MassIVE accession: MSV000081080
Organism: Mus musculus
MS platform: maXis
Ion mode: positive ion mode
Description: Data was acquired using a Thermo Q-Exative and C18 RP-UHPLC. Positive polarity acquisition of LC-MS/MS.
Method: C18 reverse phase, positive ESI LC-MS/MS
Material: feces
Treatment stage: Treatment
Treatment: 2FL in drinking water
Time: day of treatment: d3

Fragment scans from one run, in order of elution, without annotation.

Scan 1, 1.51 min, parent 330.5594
strong (>30%): 162.055 282.027 264.018
medium (5-30%): 246.006 208.062 238.037 236.024 144.044 218.011 202.017

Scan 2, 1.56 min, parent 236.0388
strong (>30%): 162.054 144.044 202.017
medium (5-30%): 116.049 134.060 206.014 220.027 174.022 148.040 208.028

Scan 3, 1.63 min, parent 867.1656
strong (>30%): 453.060
medium (5-30%): 471.071 454.063 472.074
weak (<5%): 282.028 264.017 455.064

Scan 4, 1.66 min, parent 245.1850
strong (>30%): 162.054
medium (5-30%): 144.044 202.017 220.027 238.037 206.012 163.058 210.044 184.007 116.050

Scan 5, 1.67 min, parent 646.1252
strong (>30%): 439.071 411.077 437.082
medium (5-30%): 440.076 393.063 457.082 438.083 412.077 162.053 208.062

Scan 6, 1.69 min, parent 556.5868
strong (>30%): 162.055 273.019 282.030 264.015 208.061
medium (5-30%): 246.004 509.015 265.014 471.074 230.043

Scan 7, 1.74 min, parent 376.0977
strong (>30%): 376.100
medium (5-30%): 112.037 136.077 246.006 162.055 356.008 146.057 86.093 196.062 264.020

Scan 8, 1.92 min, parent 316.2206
strong (>30%): 277.129 284.116 110.070 231.076 259.115 173.129
medium (5-30%): 128.109 132.043 171.149 263.111

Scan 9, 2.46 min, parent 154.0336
strong (>30%): 128.049 146.059
medium (5-30%): 145.050 117.060 101.037 90.049 129.050
weak (<5%): 133.980 89.037 130.064

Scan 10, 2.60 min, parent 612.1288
strong (>30%): 421.070 266.033 248.023
medium (5-30%): 230.013 439.079 422.072 267.035 284.046 146.058 231.017

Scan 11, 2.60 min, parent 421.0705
strong (>30%): 266.033 248.022 230.012
medium (5-30%): 186.024 202.018 222.047 238.041 136.075 220.026 120.081

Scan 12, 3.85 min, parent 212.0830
strong (>30%): 205.017 187.006 107.049 186.021
medium (5-30%): 204.033 148.075 207.046 121.065 204.173 184.008

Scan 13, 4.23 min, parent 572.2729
strong (>30%): 572.275
medium (5-30%): 569.402 570.397 137.059 311.155 260.100 227.101 116.070 263.142 442.136

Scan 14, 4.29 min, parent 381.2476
strong (>30%): 131.070 379.240
medium (5-30%): 133.063 107.050 145.031 379.182 134.095 110.068 231.061 174.130

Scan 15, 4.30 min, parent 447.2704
strong (>30%): 447.271
medium (5-30%): 445.255 156.076 151.114 97.068 375.233 412.291 147.114 273.135 367.171

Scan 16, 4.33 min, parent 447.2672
strong (>30%): 375.234
medium (5-30%): 287.160 376.237 213.164 177.054 159.119 140.107 147.045 145.101 253.191

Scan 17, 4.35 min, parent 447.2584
strong (>30%): 375.233 447.256
medium (5-30%): 376.238 177.055 134.026 223.134 445.259 402.273
weak (<5%): 110.070 140.105

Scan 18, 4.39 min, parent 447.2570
strong (>30%): 375.234 447.256
medium (5-30%): 376.238 445.254 110.072 145.028 159.122 129.102
weak (<5%): 389.250 136.061

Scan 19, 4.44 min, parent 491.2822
strong (>30%): 491.281 419.261
medium (5-30%): 420.265 351.187 421.264 475.313 369.197
weak (<5%): 407.249 433.278 133.101

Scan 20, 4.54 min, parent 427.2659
strong (>30%): 427.264
medium (5-30%): 137.059 353.253 121.103 425.244 159.114 331.225 161.130 107.083 269.095

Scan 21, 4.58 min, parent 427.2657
strong (>30%): 427.263
medium (5-30%): 137.056 425.251 353.247 105.071 199.148 119.084 239.179 161.132 110.070

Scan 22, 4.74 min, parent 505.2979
strong (>30%): 505.298 433.277
medium (5-30%): 434.280 503.332 109.100 503.301
weak (<5%): 435.279 167.111 229.160 355.258

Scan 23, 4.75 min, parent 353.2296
strong (>30%): 353.227
medium (5-30%): 131.082 157.099 152.075 251.094 239.080 351.211 150.117 145.096 185.132

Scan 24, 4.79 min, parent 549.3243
strong (>30%): 549.323 477.302
medium (5-30%): 547.359 478.305
weak (<5%): 546.346 184.073 430.301 331.216 152.081 171.116

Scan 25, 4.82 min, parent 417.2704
strong (>30%): 417.270 383.078
medium (5-30%): 187.078 132.011 230.118 313.149 175.112 159.118 184.112 163.076

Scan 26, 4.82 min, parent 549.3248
strong (>30%): 549.326 547.359 477.305
medium (5-30%): 463.209 409.187 445.201 491.314 86.098 427.193 184.073

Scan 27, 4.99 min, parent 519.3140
strong (>30%): 519.314 447.293
medium (5-30%): 448.296
weak (<5%): 197.127 215.118 197.108 449.298 227.153 328.202 389.249

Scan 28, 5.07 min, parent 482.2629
strong (>30%): 335.188 353.199 317.178
medium (5-30%): 336.190 176.106 289.190 354.202 318.182 188.142 245.163

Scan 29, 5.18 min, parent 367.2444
strong (>30%): 367.245
medium (5-30%): 365.223 93.070 332.291 121.100 131.003 283.121 159.121 350.309 240.235

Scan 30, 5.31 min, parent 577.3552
strong (>30%): 577.355 505.334
medium (5-30%): 506.339 289.190 507.341
weak (<5%): 176.107 116.071 317.184 263.138 120.081

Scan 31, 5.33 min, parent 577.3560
strong (>30%): 577.356 505.335
medium (5-30%): 506.338
weak (<5%): 507.343 447.292 289.191 575.290

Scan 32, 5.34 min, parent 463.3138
strong (>30%): 463.314
medium (5-30%): 173.132 321.210 177.099 197.087 278.214 337.218 404.212 460.327 314.229

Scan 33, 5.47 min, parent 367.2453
strong (>30%): 367.244
medium (5-30%): 365.263 137.057 330.089 137.097 237.109 77.043 337.219 365.227 193.942

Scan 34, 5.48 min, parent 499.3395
strong (>30%): 499.338
medium (5-30%): 149.096 497.320 333.247 335.188 177.016 333.146 351.248 145.101 189.125

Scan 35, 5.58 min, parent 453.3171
strong (>30%): 453.317
medium (5-30%): 413.261 149.094 119.083 157.104 159.115 207.141 135.116 189.126 365.199

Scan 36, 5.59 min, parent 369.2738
strong (>30%): 213.164 159.118 109.105 147.115 133.101 145.102 161.132 367.243 199.147 160.117

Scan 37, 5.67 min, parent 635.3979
strong (>30%): 635.398 563.376
medium (5-30%): 564.380
weak (<5%): 565.382 337.235

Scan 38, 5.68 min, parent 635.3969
strong (>30%): 635.397
medium (5-30%): 563.376 564.379
weak (<5%): 565.379 505.336 205.157 501.316 587.245 417.225 371.243

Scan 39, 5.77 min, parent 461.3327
strong (>30%): 461.334 149.097
medium (5-30%): 166.085 459.343 161.132 149.134 143.087 306.162 131.084 170.095

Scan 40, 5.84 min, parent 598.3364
strong (>30%): 162.055 208.060 190.049 355.262
medium (5-30%): 356.265 163.058 209.064 191.053
weak (<5%): 245.154 146.059

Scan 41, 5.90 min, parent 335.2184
strong (>30%): 335.217 105.068
medium (5-30%): 151.077 135.114 135.081 145.098 106.077 133.102 333.199 137.101

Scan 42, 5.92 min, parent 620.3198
strong (>30%): 230.041 620.318 540.005 413.266
medium (5-30%): 477.990 558.010 414.268 393.969 231.044 125.993

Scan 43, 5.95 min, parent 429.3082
strong (>30%): 429.306 133.102 135.116 121.104
medium (5-30%): 161.132 193.115 147.115 171.115 146.108 213.166

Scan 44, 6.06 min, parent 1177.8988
strong (>30%): 357.284
medium (5-30%): 358.287 375.293 785.601 339.272
weak (<5%): 786.603 376.297 359.289

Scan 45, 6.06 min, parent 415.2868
strong (>30%): 415.286 413.270
medium (5-30%): 119.087 357.281
weak (<5%): 161.135 135.082 109.103 135.117 149.133 121.103

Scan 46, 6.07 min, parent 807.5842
strong (>30%): 413.272 415.287 414.275
medium (5-30%): 416.290 433.297
weak (<5%): 357.284 417.292

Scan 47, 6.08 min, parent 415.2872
strong (>30%): 413.272 415.286
medium (5-30%): 119.087 357.282
weak (<5%): 121.102 159.119 161.133 187.150 355.268 147.120

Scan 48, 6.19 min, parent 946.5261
strong (>30%): 315.170 263.139 577.300 462.240 412.224 287.176 456.252 831.459 717.396 229.154

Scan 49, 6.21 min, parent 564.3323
strong (>30%): 355.261 146.060 192.066
medium (5-30%): 527.332 174.054 356.267 147.061 215.173 121.097 335.220

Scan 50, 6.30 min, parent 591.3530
strong (>30%): 335.210 222.129 188.142 363.205
medium (5-30%): 336.214 250.118 330.103 223.132 189.145 333.169

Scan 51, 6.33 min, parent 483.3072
strong (>30%): 483.307 149.096
medium (5-30%): 437.263 439.321 81.075 436.257 308.117 116.073 481.282 253.065

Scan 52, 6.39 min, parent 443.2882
strong (>30%): 443.286
medium (5-30%): 189.166 150.100 153.100 426.277 109.104 191.105 95.085 175.148 181.093

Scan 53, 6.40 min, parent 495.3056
strong (>30%): 222.127 188.141 495.305 335.209 223.128 184.074
medium (5-30%): 130.067 336.220 149.097 189.147

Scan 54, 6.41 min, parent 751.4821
strong (>30%): 751.481 749.466
medium (5-30%): 679.463 335.214 680.477 521.328 680.459 748.402 292.723 564.226

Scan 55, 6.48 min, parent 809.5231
strong (>30%): 809.522
medium (5-30%): 737.499
weak (<5%): 738.504 351.249 481.202 333.178 134.071 315.190 179.096 159.120

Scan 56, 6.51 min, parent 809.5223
strong (>30%): 809.521
medium (5-30%): 737.498
weak (<5%): 738.500 807.360 371.298 279.228 495.355 482.210 181.084 481.154

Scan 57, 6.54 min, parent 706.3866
strong (>30%): 706.388
medium (5-30%): 351.255 337.198 419.742 666.674 427.269 434.167 564.750 198.072 427.298

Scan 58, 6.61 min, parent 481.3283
strong (>30%): 481.327
medium (5-30%): 313.210 308.293 397.273 149.096 479.276 309.299 335.191 367.221 104.110

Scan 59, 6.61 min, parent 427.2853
strong (>30%): 427.283
medium (5-30%): 149.095 150.101 115.037 159.118 145.104 187.148 425.356 157.097 147.117

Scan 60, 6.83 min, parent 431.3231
strong (>30%): 431.323
medium (5-30%): 428.285 337.206 187.148 351.156 149.092 119.082 293.025 429.310 106.048

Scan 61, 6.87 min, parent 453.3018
strong (>30%): 453.297
medium (5-30%): 337.206 317.247 235.137 95.084 115.037 168.074 369.193 315.190 361.866

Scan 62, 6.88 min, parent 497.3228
strong (>30%): 497.322
medium (5-30%): 495.301 443.312 467.338 460.776 453.143 134.016 290.906 248.033 331.897

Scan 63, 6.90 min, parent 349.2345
strong (>30%): 349.233
medium (5-30%): 347.327 315.227 127.042 163.104 278.148 184.133 247.937 287.980 255.141

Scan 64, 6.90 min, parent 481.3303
strong (>30%): 481.328
medium (5-30%): 397.275 104.106 241.190 479.289 171.118 281.116 125.000 184.071 421.303

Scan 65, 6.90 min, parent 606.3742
strong (>30%): 570.369 606.376 570.869 490.308 571.364
medium (5-30%): 351.182 308.166 163.111 480.806 589.451

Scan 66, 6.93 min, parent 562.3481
strong (>30%): 562.351 526.337 526.836 527.834 353.244 527.332
medium (5-30%): 301.138 131.069 473.289 81.071

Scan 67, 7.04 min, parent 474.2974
strong (>30%): 474.294 438.288
medium (5-30%): 341.205 279.057 271.091 281.147 438.791 160.066 447.251 260.907

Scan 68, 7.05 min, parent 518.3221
strong (>30%): 518.324
medium (5-30%): 439.265 372.210 372.163 433.239 131.091 255.836 257.081 196.007 248.171

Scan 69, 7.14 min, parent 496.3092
strong (>30%): 496.306 155.009
medium (5-30%): 429.304 98.989 292.927 117.075 321.221 187.148 201.105 302.047

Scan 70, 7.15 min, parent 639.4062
strong (>30%): 639.405
medium (5-30%): 635.898 636.493 607.393 327.205 357.282 361.181 277.179 481.722 410.837

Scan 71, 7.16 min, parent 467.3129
strong (>30%): 467.312
medium (5-30%): 317.243 429.291 464.304
weak (<5%): 327.191 465.311 183.069 114.925 393.184 173.059

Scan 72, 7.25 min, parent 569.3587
strong (>30%): 569.357
medium (5-30%): 540.367 471.313 414.007 361.183 303.144 301.142 351.970 135.049 558.753

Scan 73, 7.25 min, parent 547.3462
strong (>30%): 547.346
medium (5-30%): 511.333 345.239 107.085 245.121 360.895 518.339 357.226 453.318 155.068

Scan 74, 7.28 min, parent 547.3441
strong (>30%): 547.344
medium (5-30%): 518.338 433.237 518.847 545.350 343.225 345.233 317.150 323.948 360.162

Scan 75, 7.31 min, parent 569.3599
strong (>30%): 569.355
medium (5-30%): 291.225 533.354 301.138 323.108 550.303 539.329 259.087 392.121 345.251

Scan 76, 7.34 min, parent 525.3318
strong (>30%): 525.334
medium (5-30%): 481.365 497.345 117.090 482.367 496.324 523.327 483.377 482.281 173.980

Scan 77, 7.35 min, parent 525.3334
strong (>30%): 525.333
medium (5-30%): 481.360 496.832 455.328 389.304 356.328 431.273 499.381 483.387 484.388

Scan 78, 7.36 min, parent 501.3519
strong (>30%): 501.353
medium (5-30%): 499.371 467.304 499.325 322.870 261.155 320.864 278.698 158.969 467.337

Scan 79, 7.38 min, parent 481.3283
strong (>30%): 481.326
medium (5-30%): 165.090 343.221 337.199 479.341 463.311 344.222 339.223 314.165 355.208

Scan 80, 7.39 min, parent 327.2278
strong (>30%): 327.231 149.137 186.222 77.037 187.226 119.087 166.080 237.129 135.124 121.029

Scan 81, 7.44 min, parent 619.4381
strong (>30%): 619.439 540.008
medium (5-30%): 477.991 558.018 393.973 455.990 413.980 415.975 97.067 475.991

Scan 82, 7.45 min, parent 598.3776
strong (>30%): 598.380
medium (5-30%): 562.367 562.905 569.371 327.238
weak (<5%): 133.088 107.091 143.087 162.067 434.827

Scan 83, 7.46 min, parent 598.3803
strong (>30%): 598.377
medium (5-30%): 301.139 322.269
weak (<5%): 569.370 327.235 569.876 103.042 562.359 201.091 311.272

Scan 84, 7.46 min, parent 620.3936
strong (>30%): 620.391 540.006
medium (5-30%): 477.989 558.013 415.974 475.990 455.988 290.926 541.008 393.971

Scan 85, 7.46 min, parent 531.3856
strong (>30%): 531.384
medium (5-30%): 496.328 496.834
weak (<5%): 385.009 299.169 529.366 205.012 329.886 379.211 522.913

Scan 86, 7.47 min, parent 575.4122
strong (>30%): 575.414
medium (5-30%): 547.359 547.857 261.182 297.234
weak (<5%): 133.100 103.039 83.050 175.128 354.828

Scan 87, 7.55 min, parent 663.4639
strong (>30%): 663.463
medium (5-30%): 628.359 581.306 415.695 131.065 423.141 358.176 471.268 661.405 135.116

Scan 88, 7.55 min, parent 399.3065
strong (>30%): 399.309
medium (5-30%): 232.932 217.109 225.003 202.133 212.048 114.970 225.125 165.026 174.101

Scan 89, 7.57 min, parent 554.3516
strong (>30%): 554.351
medium (5-30%): 525.347 331.169 526.366 525.854 525.932 337.034 511.323 292.903 394.238

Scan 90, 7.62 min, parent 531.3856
strong (>30%): 531.385
medium (5-30%): 495.321 361.374
weak (<5%): 271.929 298.918 330.381 122.070 252.913 225.095 303.233

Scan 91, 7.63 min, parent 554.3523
strong (>30%): 554.349
medium (5-30%): 525.855 525.346 518.305 117.073 154.047 393.204 460.899 379.854 494.326

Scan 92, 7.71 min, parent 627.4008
strong (>30%): 627.399
medium (5-30%): 598.399
weak (<5%): 303.140 624.048 117.090 598.896 390.254 449.275 371.238 593.356

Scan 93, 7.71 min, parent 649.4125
strong (>30%): 649.413
medium (5-30%): 335.257 620.405 350.874
weak (<5%): 323.188 591.720 613.412 493.394 620.916 609.384

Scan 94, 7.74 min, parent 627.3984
strong (>30%): 627.397
medium (5-30%): 598.405 308.906 335.189 479.987 301.139
weak (<5%): 625.437 625.381 174.124 535.305

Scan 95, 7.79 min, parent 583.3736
strong (>30%): 583.374
medium (5-30%): 554.370
weak (<5%): 115.074 339.216 92.914 560.520 419.241 429.280 528.022 347.189

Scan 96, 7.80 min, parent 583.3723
strong (>30%): 583.372
medium (5-30%): 554.366 554.875
weak (<5%): 555.375 447.245 581.343 581.862 147.127 307.231 577.387

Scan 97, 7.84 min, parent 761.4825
strong (>30%): 759.496 761.485
medium (5-30%): 664.423 204.113 670.459 743.469 433.284 717.472 745.500 718.455

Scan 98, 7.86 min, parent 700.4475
strong (>30%): 700.447
medium (5-30%): 373.236 175.136 537.334
weak (<5%): 664.914 327.228 103.040 90.973 331.201 99.081

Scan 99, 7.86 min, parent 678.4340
strong (>30%): 678.434
medium (5-30%): 351.249
weak (<5%): 347.163 117.060 675.448 349.233 237.202 341.255 481.224 117.093

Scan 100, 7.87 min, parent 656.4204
strong (>30%): 656.419
medium (5-30%): 627.918 117.087 378.325
weak (<5%): 361.185 233.184 419.217 627.418 173.140 651.381
